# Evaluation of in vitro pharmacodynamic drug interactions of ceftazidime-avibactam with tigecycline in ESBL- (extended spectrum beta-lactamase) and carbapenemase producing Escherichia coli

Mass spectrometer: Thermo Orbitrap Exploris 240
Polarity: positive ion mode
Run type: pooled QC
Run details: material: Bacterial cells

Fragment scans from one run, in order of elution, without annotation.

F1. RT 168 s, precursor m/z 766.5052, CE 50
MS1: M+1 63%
"228.407","100"; "194.989","11"; "454.954","11"; "86.097","10"; "85.315","9"

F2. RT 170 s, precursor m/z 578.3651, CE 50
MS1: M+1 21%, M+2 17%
"86.096","100"; "228.413","72"; "70.065","47"; "310.446","35"; "120.536","32"

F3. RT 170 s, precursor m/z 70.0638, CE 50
"70.065","100"; "43.054","1"; "68.049","1"

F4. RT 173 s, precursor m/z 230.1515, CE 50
"70.065","100"; "71.068","53"; "86.096","5"; "72.080","3"

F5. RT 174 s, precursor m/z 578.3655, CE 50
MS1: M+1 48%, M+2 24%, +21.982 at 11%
"70.065","100"; "86.096","64"; "122.894","48"; "276.060","47"; "213.878","46"

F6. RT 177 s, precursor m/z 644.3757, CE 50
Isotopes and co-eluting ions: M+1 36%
"251.150","100"; "70.065","90"; "110.071","86"; "86.097","64"; "105.969","48"; "406.497","47"; "261.911","45"

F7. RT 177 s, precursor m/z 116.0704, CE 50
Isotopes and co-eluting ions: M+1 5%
"70.065","100"; "116.071","20"

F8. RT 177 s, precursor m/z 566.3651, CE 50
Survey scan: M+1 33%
"228.412","100"; "173.706","17"; "285.787","15"; "354.841","14"; "60.371","13"; "72.551","12"

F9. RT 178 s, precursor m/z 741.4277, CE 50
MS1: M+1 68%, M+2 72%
"251.151","100"; "229.156","97"; "110.071","88"; "86.096","63"; "306.048","49"; "452.701","44"; "189.049","42"; "99.894","42"

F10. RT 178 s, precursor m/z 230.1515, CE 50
"70.065","100"; "71.068","54"; "86.096","4"; "72.081","3"; "116.070","2"

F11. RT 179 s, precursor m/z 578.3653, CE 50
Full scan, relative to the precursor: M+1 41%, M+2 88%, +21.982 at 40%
"228.424","100"; "70.065","30"; "164.526","9"

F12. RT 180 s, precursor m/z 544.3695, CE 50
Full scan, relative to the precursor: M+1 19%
"70.065","100"; "229.155","25"; "72.081","23"; "86.096","12"
